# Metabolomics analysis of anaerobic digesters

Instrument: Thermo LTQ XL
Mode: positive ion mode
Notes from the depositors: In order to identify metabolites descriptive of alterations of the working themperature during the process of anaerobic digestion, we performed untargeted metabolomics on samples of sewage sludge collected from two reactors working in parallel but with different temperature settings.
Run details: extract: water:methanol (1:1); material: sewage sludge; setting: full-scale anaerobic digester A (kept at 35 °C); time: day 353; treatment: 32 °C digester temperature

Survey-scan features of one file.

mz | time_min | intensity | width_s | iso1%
164.116 | 15.61 | 2.6e4 | 34 | -
164.097 | 15.61 | 1.1e4 | 18 | -
60.057 | 15.61 | 9.0e3 | 7 | -
227.000 | 15.61 | 7.3e3 | 11 | -
164.106 | 15.62 | 6.0e4 | 7 | -
158.986 | 15.62 | 2.8e4 | 14 | -
98.965 | 15.62 | 8.4e3 | 17 | -
98.000 | 15.62 | 7.9e3 | 15 | -
153.090 | 15.62 | 7.8e3 | 12 | -
158.000 | 15.63 | 9.6e3 | 15 | -
131.162 | 15.65 | 1.6e4 | 15 | -
164.080 | 15.65 | 1.5e4 | 23 | -
59.059 | 15.66 | 4.0e4 | 13 | -
112.895 | 15.68 | 1.7e4 | 36 | -
104.107 | 15.68 | 1.7e4 | 13 | -
164.140 | 15.68 | 1.5e4 | 28 | -
261.047 | 15.68 | 1.0e4 | 33 | -
60.057 | 15.68 | 1.0e4 | 20 | -
356.472 | 15.68 | 1.0e4 | 4 | -
100.112 | 15.68 | 8.0e3 | 12 | -
200.018 | 15.71 | 4.1e4 | 11 | 24
200.028 | 15.71 | 2.9e4 | 7 | -
344.167 | 15.71 | 2.6e4 | 51 | -
286.106 | 15.71 | 1.1e4 | 19 | -
172.152 | 15.71 | 8.4e3 | 11 | -
199.180 | 15.72 | 1.3e4 | 11 | -
286.120 | 15.72 | 1.2e4 | 29 | -
192.052 | 15.72 | 1.1e4 | 8 | -
107.031 | 15.72 | 9.1e3 | 9 | -
567.328 | 15.72 | 8.4e3 | 13 | -
150.094 | 15.74 | 1.4e4 | 34 | -
200.032 | 15.74 | 1.0e4 | 19 | -
163.132 | 15.74 | 9.0e3 | 11 | -
176.139 | 15.75 | 2.4e4 | 44 | -
158.001 | 15.75 | 1.2e4 | 7 | -
82.026 | 15.75 | 7.9e3 | 5 | -
200.019 | 15.77 | 3.3e4 | 20 | -
208.557 | 15.77 | 9.4e3 | 9 | -
297.965 | 15.77 | 8.3e3 | 12 | -
268.097 | 15.78 | 2.1e4 | 20 | -
326.066 | 15.78 | 1.5e4 | 15 | -
207.159 | 15.78 | 1.0e4 | 29 | -
411.322 | 15.78 | 7.3e3 | 4 | -
98.975 | 15.80 | 2.5e4 | 11 | -
65.019 | 15.80 | 1.0e4 | 13 | -
118.086 | 15.81 | 2.1e4 | 11 | -
114.091 | 15.81 | 1.8e4 | 13 | -
178.125 | 15.83 | 3.5e4 | 6 | -
104.992 | 15.83 | 2.0e4 | 41 | -
81.520 | 15.83 | 1.3e4 | 10 | -
572.942 | 15.83 | 1.1e4 | 37 | -
164.123 | 15.83 | 1.0e4 | 11 | -
165.109 | 15.84 | 2.7e5 | 21 | -
77.071 | 15.84 | 2.1e4 | 10 | -
183.061 | 15.84 | 1.3e4 | 7 | -
155.154 | 15.86 | 1.1e4 | 37 | -
420.279 | 15.86 | 1.0e4 | 7 | -
143.994 | 15.86 | 1.0e4 | 23 | -
194.698 | 15.87 | 8.4e3 | 29 | -
212.086 | 15.87 | 8.3e3 | 14 | -
83.060 | 15.89 | 9.7e3 | 14 | -
546.399 | 15.89 | 7.3e3 | 12 | -
164.114 | 15.90 | 5.9e4 | 4 | -
146.093 | 15.90 | 1.4e4 | 38 | -
358.368 | 15.90 | 1.1e4 | 13 | -
200.996 | 15.90 | 8.2e3 | 12 | -
294.929 | 15.92 | 3.9e4 | 65 | -
279.159 | 15.92 | 2.8e4 | 34 | -
98.974 | 15.92 | 2.5e4 | 5 | -
158.985 | 15.92 | 2.4e4 | 10 | -
356.472 | 15.92 | 1.1e4 | 17 | -
204.141 | 15.92 | 9.3e3 | 6 | -
218.974 | 15.92 | 8.1e3 | 4 | -
158.981 | 15.93 | 7.5e3 | 12 | -
104.992 | 15.95 | 2.3e4 | 8 | -
151.096 | 15.95 | 1.7e4 | 63 | -
223.010 | 15.95 | 1.4e4 | 34 | -
185.021 | 15.95 | 9.1e3 | 12 | -
180.978 | 15.96 | 1.0e5 | 30 | 15
114.091 | 15.96 | 2.1e4 | 9 | -
325.073 | 15.96 | 2.0e4 | 42 | -
277.478 | 15.96 | 1.6e4 | 22 | -
96.921 | 15.96 | 1.2e4 | 37 | -
75.099 | 15.96 | 7.9e3 | 9 | -
384.082 | 15.98 | 2.8e4 | 12 | -
139.992 | 15.98 | 7.6e3 | 18 | -
130.159 | 15.99 | 1.8e5 | 221 | -
191.022 | 15.99 | 1.0e4 | 13 | -
326.066 | 16.01 | 1.7e4 | 29 | -
146.094 | 16.01 | 1.1e4 | 6 | -
69.044 | 16.01 | 7.6e3 | 11 | -
102.033 | 16.01 | 7.2e3 | 7 | -
287.117 | 16.02 | 9.8e4 | 38 | -
200.032 | 16.02 | 1.2e4 | 16 | -
139.968 | 16.02 | 1.1e4 | 14 | -
239.106 | 16.02 | 9.5e3 | 20 | -
480.279 | 16.02 | 7.6e3 | 13 | -
77.071 | 16.04 | 1.9e4 | 12 | -
105.042 | 16.04 | 1.8e4 | 40 | -
274.273 | 16.04 | 8.5e3 | 13 | -
567.328 | 16.05 | 8.5e3 | 7 | -
420.280 | 16.05 | 8.0e3 | 13 | -
237.944 | 16.05 | 7.9e3 | 7 | -
177.007 | 16.07 | 1.0e4 | 22 | -
157.997 | 16.07 | 7.3e3 | 8 | -
136.940 | 16.08 | 1.3e5 | 83 | -
158.985 | 16.08 | 1.8e4 | 15 | -
60.057 | 16.08 | 1.1e4 | 7 | -
79.990 | 16.08 | 1.0e4 | 9 | -
464.306 | 16.08 | 9.3e3 | 13 | -
411.321 | 16.08 | 7.7e3 | 8 | -
323.954 | 16.08 | 7.6e3 | 8 | -
201.020 | 16.08 | 7.3e3 | 11 | -
114.091 | 16.11 | 1.5e4 | 7 | -
158.987 | 16.12 | 1.6e4 | 8 | -
197.955 | 16.12 | 8.8e3 | 13 | -
195.122 | 16.14 | 8.2e3 | 13 | -
164.107 | 16.15 | 4.9e4 | 18 | -
200.019 | 16.15 | 2.5e4 | 27 | -
301.984 | 16.15 | 1.4e4 | 8 | -
325.069 | 16.15 | 1.2e4 | 9 | -
109.076 | 16.15 | 8.4e3 | 31 | -
257.967 | 16.15 | 7.4e3 | 14 | -
138.938 | 16.17 | 1.6e4 | 49 | -
140.004 | 16.18 | 7.5e3 | 9 | -
167.110 | 16.20 | 9.5e3 | 15 | -
172.152 | 16.20 | 7.6e3 | 18 | -
104.992 | 16.21 | 1.7e4 | 7 | -
182.991 | 16.21 | 1.2e4 | 41 | -
372.346 | 16.21 | 9.0e3 | 15 | -
59.047 | 16.21 | 8.1e3 | 36 | -
262.041 | 16.21 | 7.3e3 | 6 | -
87.091 | 16.23 | 1.1e5 | 38 | -
261.048 | 16.23 | 8.2e3 | 11 | -
204.141 | 16.24 | 1.2e4 | 19 | -
81.987 | 16.26 | 4.6e4 | 70 | -
98.975 | 16.26 | 3.6e4 | 7 | -
268.097 | 16.26 | 2.3e4 | 6 | -
288.117 | 16.26 | 1.2e4 | 58 | -
256.954 | 16.26 | 1.1e4 | 8 | -
243.287 | 16.26 | 1.1e4 | 31 | -
261.131 | 16.26 | 9.4e3 | 22 | -
330.897 | 16.26 | 7.3e3 | 5 | -
356.472 | 16.27 | 1.4e4 | 17 | -
256.946 | 16.27 | 9.6e3 | 12 | -
184.990 | 16.27 | 9.2e3 | 26 | -
117.113 | 16.29 | 1.5e4 | 7 | -
69.044 | 16.29 | 1.0e4 | 22 | -
164.106 | 16.30 | 6.7e4 | 18 | -
200.028 | 16.30 | 2.2e4 | 16 | -
193.143 | 16.30 | 9.3e3 | 18 | -
164.140 | 16.30 | 8.7e3 | 8 | -
414.321 | 16.32 | 1.9e4 | 17 | -
158.985 | 16.32 | 1.8e4 | 8 | -
463.305 | 16.32 | 1.0e4 | 6 | -
114.893 | 16.32 | 9.3e3 | 5 | -
232.929 | 16.32 | 8.0e3 | 13 | -
118.086 | 16.33 | 3.2e4 | 25 | -
98.975 | 16.33 | 1.5e4 | 4 | -
256.950 | 16.33 | 1.3e4 | 12 | -
81.520 | 16.33 | 1.2e4 | 14 | -
165.116 | 16.33 | 1.1e4 | 52 | -
139.968 | 16.33 | 1.0e4 | 27 | -
83.060 | 16.33 | 7.2e3 | 10 | -
164.106 | 16.35 | 5.7e4 | 9 | -
112.895 | 16.35 | 1.9e4 | 38 | -
146.980 | 16.35 | 1.9e4 | 36 | -
277.104 | 16.35 | 1.0e4 | 6 | -
98.965 | 16.35 | 8.8e3 | 8 | -
59.062 | 16.36 | 8.2e3 | 5 | -
104.992 | 16.38 | 1.3e4 | 17 | -
96.921 | 16.38 | 1.1e4 | 38 | -
200.032 | 16.38 | 9.5e3 | 10 | -
287.116 | 16.41 | 6.6e4 | 5 | -
277.477 | 16.41 | 1.6e4 | 18 | -
130.159 | 16.42 | 1.9e5 | 80 | -
118.086 | 16.42 | 3.4e4 | 33 | -
124.087 | 16.42 | 1.4e4 | 27 | -
150.094 | 16.42 | 1.4e4 | 44 | -
268.102 | 16.42 | 1.3e4 | 45 | -
185.021 | 16.42 | 9.0e3 | 19 | -
323.954 | 16.42 | 7.5e3 | 21 | -
98.975 | 16.44 | 2.0e4 | 7 | -
237.944 | 16.44 | 8.2e3 | 7 | -
166.966 | 16.44 | 7.2e3 | 5 | -
77.071 | 16.47 | 2.1e4 | 12 | -
164.079 | 16.47 | 1.3e4 | 30 | -
287.116 | 16.48 | 9.1e4 | 4 | -
198.950 | 16.48 | 1.5e4 | 30 | -
321.957 | 16.48 | 1.4e4 | 31 | -
192.052 | 16.48 | 8.5e3 | 11 | -
223.989 | 16.48 | 7.6e3 | 11 | -
391.224 | 16.50 | 7.9e3 | 8 | -
146.094 | 16.51 | 1.3e4 | 12 | -
167.963 | 16.53 | 3.6e4 | 123 | -
165.050 | 16.53 | 9.6e3 | 25 | -
177.006 | 16.53 | 7.5e3 | 9 | -
200.027 | 16.54 | 1.5e4 | 13 | -
74.096 | 16.57 | 1.5e5 | 9 | -
164.106 | 16.57 | 6.6e4 | 4 | -
